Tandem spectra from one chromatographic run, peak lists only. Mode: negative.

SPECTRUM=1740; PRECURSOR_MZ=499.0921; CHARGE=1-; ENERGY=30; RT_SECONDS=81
59.014:95; 61.988:132; 63.058:117; 64.047:96; 68.996:232; 112.985:1000
207.869:102; 258.205:110; 317.270:115

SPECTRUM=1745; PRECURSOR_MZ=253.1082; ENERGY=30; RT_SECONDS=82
83.873:329; 200.018:283; 209.156:1000; 215.973:328; 248.257:305

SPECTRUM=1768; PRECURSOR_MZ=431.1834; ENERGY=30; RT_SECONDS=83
57.003:260; 59.014:1000; 71.103:283; 81.880:287; 87.009:361; 138.977:267
143.072:316; 209.986:266; 230.998:307; 253.833:280; 306.355:284; 353.038:530

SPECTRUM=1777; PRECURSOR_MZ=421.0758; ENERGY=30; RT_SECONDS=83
57.034:565; 59.014:1000; 97.066:601; 143.071:542; 360.992:806

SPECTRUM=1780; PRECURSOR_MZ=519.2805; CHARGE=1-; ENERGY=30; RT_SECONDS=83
59.014:1000; 61.988:342; 84.907:315; 90.870:404; 102.011:321

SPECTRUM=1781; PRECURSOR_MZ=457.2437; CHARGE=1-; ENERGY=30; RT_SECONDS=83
57.974:334; 59.014:1000; 61.008:327; 61.988:323; 76.945:323; 151.016:297
208.867:319; 217.003:371; 294.890:302; 308.902:274; 425.384:334

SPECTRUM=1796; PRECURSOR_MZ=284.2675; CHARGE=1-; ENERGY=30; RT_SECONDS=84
55.036:73; 83.880:69; 266.773:82; 284.267:1000

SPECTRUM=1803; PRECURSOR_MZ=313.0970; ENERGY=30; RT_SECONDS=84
59.014:745; 79.957:343; 80.963:170; 91.022:1000; 143.901:249; 223.205:187

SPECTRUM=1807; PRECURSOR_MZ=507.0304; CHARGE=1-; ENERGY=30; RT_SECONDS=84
61.988:250; 72.008:111; 284.974:1000; 417.476:135

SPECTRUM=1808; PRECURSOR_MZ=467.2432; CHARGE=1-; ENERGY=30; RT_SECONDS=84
59.014:1000; 61.988:229; 181.951:149; 440.529:155

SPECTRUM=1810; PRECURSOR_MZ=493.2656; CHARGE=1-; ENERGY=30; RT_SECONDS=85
57.035:516; 59.014:636; 61.988:1000; 112.986:469

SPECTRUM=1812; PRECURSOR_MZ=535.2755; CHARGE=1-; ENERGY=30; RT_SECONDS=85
59.014:1000; 82.326:861; 101.553:758; 130.620:789; 166.079:771; 500.369:882

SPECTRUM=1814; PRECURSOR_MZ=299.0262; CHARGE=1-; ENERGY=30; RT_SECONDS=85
59.014:1000; 162.822:499; 283.994:715

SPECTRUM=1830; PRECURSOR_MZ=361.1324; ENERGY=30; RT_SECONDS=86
59.014:743; 264.803:83; 301.025:248; 361.133:1000

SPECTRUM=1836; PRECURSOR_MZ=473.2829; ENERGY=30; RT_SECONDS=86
59.014:1000; 67.092:19; 76.996:15; 87.008:28; 143.070:17; 145.051:18
473.283:209

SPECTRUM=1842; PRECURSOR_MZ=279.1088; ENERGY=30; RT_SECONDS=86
62.503:783; 68.946:1000; 119.732:926; 158.230:810; 174.353:972

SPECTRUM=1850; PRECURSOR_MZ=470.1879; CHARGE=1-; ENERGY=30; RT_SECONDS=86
50.652:249; 59.014:508; 61.988:1000; 67.579:238; 72.336:245; 88.553:268
98.512:274

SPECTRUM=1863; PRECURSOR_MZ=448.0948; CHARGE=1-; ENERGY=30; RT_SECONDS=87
59.014:149; 61.988:1000; 144.870:96; 162.802:82

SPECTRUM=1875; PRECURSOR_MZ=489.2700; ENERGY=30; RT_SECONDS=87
59.014:1000; 61.988:474; 87.009:796; 135.173:377; 189.144:377

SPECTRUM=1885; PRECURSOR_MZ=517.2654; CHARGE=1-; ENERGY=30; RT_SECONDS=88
59.014:1000; 111.115:415; 112.986:492; 185.148:375; 230.040:428; 319.263:436
373.386:424; 377.340:523

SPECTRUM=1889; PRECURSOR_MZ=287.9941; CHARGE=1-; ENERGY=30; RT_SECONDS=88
50.949:84; 59.014:1000; 189.004:70; 203.973:92

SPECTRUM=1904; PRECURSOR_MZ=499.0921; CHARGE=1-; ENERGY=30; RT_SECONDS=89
59.014:372; 61.988:394; 68.996:242; 107.922:221; 112.986:1000; 218.811:206
455.429:228

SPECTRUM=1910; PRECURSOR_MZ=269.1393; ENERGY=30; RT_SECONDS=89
72.993:1000

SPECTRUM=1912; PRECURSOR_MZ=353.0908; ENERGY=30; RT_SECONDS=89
59.014:1000; 108.979:133; 280.293:118; 293.071:352

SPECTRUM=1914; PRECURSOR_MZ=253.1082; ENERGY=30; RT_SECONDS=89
63.990:280; 72.916:352; 78.995:301; 209.155:1000

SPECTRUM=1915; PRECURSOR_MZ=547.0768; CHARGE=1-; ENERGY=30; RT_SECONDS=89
59.014:1000; 60.035:306; 99.061:246; 158.976:408; 187.130:276; 223.144:264
259.903:279; 286.951:265; 387.018:286; 536.461:284

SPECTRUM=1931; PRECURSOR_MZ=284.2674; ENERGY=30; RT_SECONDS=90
59.014:86; 88.973:79; 284.268:1000

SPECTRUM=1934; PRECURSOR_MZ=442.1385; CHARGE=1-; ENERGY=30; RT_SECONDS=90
59.014:140; 61.988:1000; 358.018:80; 367.303:79

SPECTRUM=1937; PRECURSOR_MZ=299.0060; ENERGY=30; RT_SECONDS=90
57.034:144; 59.014:392; 217.003:1000; 282.994:883

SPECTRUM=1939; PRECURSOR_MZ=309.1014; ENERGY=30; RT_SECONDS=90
150.988:919; 183.024:735; 211.034:672; 291.195:1000

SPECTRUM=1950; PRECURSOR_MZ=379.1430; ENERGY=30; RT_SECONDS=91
50.963:78; 52.131:74; 52.759:82; 59.014:161; 64.476:90; 94.818:74
180.389:79; 197.411:76; 198.553:70; 225.507:80; 361.133:1000

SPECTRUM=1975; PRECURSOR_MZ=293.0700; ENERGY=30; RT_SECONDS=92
59.014:1000; 78.931:286; 163.005:673; 191.072:641; 233.103:717; 237.076:705

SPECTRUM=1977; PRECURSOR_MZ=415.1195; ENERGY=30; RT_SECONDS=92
59.014:1000; 87.009:306; 100.346:175

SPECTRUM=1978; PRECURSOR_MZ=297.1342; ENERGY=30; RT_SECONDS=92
121.030:1000

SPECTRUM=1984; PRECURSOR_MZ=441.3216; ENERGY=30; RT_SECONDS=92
59.014:777; 61.988:1000; 80.917:227; 104.875:186; 223.814:183; 357.012:204
363.130:355; 425.079:913

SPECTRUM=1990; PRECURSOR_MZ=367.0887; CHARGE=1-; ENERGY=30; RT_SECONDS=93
61.988:94; 167.836:88; 351.057:108; 362.237:92; 367.089:1000

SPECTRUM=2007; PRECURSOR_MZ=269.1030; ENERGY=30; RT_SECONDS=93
59.014:1000

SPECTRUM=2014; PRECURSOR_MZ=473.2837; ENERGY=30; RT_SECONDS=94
54.443:52; 57.203:47; 58.717:49; 59.014:1000; 64.554:49; 240.308:63
473.284:558

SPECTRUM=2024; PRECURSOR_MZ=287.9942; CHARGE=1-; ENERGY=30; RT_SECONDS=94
59.014:1000; 203.973:143; 227.975:92

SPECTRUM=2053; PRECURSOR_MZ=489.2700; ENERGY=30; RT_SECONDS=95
59.014:1000; 87.009:696; 154.362:482; 489.273:919

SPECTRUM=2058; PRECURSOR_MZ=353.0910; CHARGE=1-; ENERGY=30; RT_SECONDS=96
59.014:1000; 240.251:44; 250.943:47; 293.069:393

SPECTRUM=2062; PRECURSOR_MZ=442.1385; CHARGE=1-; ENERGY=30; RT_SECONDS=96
50.302:44; 51.810:50; 59.014:64; 61.988:1000; 70.281:50; 72.198:54
92.734:48; 426.079:141

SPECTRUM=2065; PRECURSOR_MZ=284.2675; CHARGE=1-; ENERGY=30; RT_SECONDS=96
56.059:84; 59.014:97; 62.947:103; 78.938:95; 115.076:99; 161.095:84
284.268:1000

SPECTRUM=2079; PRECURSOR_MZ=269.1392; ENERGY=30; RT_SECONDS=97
143.072:1000; 269.140:704

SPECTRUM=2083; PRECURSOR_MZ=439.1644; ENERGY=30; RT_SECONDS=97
59.014:55; 274.760:54; 289.187:59; 361.133:1000; 361.185:78; 421.100:109

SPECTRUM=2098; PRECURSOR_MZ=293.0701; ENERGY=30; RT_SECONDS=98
50.081:131; 59.014:346; 72.089:117; 75.001:152; 233.104:245; 285.017:118
293.071:1000

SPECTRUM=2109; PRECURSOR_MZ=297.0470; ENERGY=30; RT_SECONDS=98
59.014:1000; 160.087:930

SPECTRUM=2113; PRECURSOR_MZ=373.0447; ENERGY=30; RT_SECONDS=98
59.014:1000; 65.909:177; 153.898:160; 225.008:361; 357.013:965

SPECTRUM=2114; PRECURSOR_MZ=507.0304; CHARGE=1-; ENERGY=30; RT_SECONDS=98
61.988:154; 87.009:125; 213.973:68; 284.975:1000; 330.159:95

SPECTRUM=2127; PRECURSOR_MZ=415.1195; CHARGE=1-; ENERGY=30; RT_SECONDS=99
59.014:1000; 68.097:182; 87.009:341; 392.189:161

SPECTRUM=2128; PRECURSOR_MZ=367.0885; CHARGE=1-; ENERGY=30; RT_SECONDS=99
51.446:86; 59.014:109; 61.741:85; 69.591:89; 367.089:1000

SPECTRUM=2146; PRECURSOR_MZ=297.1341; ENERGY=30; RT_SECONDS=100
63.979:1000

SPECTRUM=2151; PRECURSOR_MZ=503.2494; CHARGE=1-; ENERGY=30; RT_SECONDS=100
59.014:1000; 100.933:439; 156.471:449; 172.637:413; 210.387:395

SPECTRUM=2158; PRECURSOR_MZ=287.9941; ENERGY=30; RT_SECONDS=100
59.014:1000; 205.877:69; 227.971:82

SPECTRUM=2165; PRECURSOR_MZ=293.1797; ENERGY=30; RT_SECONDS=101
59.014:270; 193.160:121; 233.104:139; 293.177:1000

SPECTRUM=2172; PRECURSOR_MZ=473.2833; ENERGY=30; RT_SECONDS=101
59.014:751; 61.988:81; 326.783:72; 473.282:1000

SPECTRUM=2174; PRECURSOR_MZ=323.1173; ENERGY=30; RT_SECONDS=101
71.633:158; 82.823:154; 87.582:141; 150.989:1000

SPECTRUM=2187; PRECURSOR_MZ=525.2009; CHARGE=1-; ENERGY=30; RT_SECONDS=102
58.967:467; 61.988:1000; 145.051:641; 284.978:622; 388.734:608; 455.695:613

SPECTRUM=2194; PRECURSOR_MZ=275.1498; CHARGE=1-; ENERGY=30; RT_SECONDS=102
59.014:963; 87.008:726; 99.045:397; 215.263:378; 275.153:1000

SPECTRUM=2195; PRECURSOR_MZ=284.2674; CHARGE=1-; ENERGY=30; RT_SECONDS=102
59.014:151; 112.999:86; 247.250:97; 284.267:1000

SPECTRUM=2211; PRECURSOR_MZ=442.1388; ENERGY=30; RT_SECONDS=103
61.988:339; 63.060:159; 141.152:159; 426.078:1000

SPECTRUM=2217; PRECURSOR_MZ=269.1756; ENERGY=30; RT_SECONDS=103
149.183:933; 269.178:1000

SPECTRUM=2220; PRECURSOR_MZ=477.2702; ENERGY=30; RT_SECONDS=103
53.901:272; 55.893:296; 56.078:301; 59.014:1000; 61.988:648; 97.066:359
113.061:322; 144.147:289

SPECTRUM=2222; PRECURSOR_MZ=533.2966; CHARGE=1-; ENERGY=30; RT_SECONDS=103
59.014:821; 61.988:1000; 87.009:644; 97.066:620; 190.155:589; 256.062:529
477.997:590; 521.555:597

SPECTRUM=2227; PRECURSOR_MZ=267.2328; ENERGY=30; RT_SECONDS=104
54.453:47; 267.232:1000

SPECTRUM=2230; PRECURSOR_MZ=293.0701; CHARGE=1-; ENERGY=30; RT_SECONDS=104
59.014:408; 293.071:1000

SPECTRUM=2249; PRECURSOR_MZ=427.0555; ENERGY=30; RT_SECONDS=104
59.014:355; 61.989:131; 203.992:127; 225.750:155; 401.790:134; 427.054:1000

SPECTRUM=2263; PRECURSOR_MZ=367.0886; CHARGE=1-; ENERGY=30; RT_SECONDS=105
59.014:100; 351.058:176; 367.090:1000

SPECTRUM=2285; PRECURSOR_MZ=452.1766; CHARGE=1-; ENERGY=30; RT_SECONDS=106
70.720:583; 92.300:708; 100.503:655; 102.426:694; 106.968:614; 108.995:677
157.370:675; 424.118:1000

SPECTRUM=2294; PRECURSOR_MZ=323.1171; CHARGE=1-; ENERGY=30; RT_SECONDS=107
75.957:36; 150.989:1000; 240.179:33; 279.232:38; 323.115:44

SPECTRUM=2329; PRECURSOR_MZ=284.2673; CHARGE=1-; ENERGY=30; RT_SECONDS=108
59.014:254; 127.041:114; 267.198:113; 284.267:1000

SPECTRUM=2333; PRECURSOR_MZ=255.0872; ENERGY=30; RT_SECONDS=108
255.123:14; 255.162:13; 255.196:182; 255.232:1000

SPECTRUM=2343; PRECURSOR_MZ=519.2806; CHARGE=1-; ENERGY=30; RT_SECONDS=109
59.014:1000; 63.618:696; 133.579:793; 253.658:572; 273.000:761

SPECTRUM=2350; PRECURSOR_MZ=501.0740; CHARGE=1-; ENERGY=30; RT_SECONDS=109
53.903:328; 59.014:855; 61.988:519; 116.080:345; 163.034:958; 215.947:357
226.094:324; 284.974:413; 353.037:445; 501.074:1000

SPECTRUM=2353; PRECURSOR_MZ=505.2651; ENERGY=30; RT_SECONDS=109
59.014:1000; 61.988:655; 113.061:414; 226.845:466; 260.288:397

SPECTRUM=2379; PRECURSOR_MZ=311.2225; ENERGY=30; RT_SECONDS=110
280.740:350; 311.222:1000

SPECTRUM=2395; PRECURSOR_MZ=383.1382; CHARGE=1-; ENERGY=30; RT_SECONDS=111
59.014:142; 150.989:1000; 323.117:453; 356.052:46

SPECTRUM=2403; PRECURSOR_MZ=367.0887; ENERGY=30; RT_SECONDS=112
121.029:203; 133.084:167; 367.089:1000

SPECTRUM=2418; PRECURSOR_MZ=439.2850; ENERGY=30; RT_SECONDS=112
188.158:182; 212.041:220; 309.820:208; 334.692:196; 395.296:245; 428.157:185
439.281:1000

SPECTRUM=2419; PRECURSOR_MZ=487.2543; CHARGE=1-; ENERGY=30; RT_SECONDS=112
59.014:1000; 159.823:275; 159.840:269; 168.066:246; 409.983:263

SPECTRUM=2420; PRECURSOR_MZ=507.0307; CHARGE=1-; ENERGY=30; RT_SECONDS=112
61.988:331; 63.001:91; 87.008:142; 126.154:121; 222.064:95; 281.248:231
284.975:1000; 451.349:109

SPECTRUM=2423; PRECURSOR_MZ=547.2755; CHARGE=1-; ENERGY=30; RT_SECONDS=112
61.988:943; 78.033:849; 229.256:926; 356.017:852; 425.380:950; 474.396:923
497.706:1000

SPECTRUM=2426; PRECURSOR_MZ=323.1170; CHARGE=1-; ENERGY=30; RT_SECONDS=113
90.080:22; 121.919:21; 150.989:1000; 183.870:19; 323.119:48

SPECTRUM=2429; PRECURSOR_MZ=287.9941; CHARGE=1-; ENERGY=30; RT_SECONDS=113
59.014:1000; 97.968:75; 227.974:121

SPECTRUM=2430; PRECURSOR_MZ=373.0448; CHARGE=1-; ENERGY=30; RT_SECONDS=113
59.014:905; 225.007:236; 323.168:171; 357.013:1000

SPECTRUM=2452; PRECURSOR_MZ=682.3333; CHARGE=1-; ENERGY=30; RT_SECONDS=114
100.934:199; 102.178:175; 103.392:207; 128.192:193; 141.017:1000; 610.455:204

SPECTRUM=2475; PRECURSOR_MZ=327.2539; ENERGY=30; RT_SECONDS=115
54.068:229; 59.014:421; 151.175:214; 164.937:219; 327.256:1000

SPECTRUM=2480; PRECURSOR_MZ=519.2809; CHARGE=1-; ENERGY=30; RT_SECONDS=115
59.014:1000; 60.929:528; 61.988:482; 71.924:490; 89.085:525

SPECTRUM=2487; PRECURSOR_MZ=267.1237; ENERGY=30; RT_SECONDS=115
267.198:72; 267.233:1000

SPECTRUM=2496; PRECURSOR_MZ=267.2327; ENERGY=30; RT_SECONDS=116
52.062:55; 267.233:1000

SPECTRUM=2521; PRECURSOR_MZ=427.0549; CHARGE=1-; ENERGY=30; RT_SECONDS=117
51.501:243; 55.170:284; 59.014:630; 330.703:253; 427.057:1000

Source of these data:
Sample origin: Caenorhabditis elegans
Acquired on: Thermo Orbitrap ID-X Tribrid
Study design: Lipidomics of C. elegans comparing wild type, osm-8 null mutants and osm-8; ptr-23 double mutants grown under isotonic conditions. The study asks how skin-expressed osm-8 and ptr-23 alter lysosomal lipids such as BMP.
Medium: NGM plates with OP50, 51 mM NaCl
Time: day 1 adult
Genotype: osm-8(dr170) mutant
Method: negative mode lipidomics, C18
Material: whole worms (day 1 adults)
Study: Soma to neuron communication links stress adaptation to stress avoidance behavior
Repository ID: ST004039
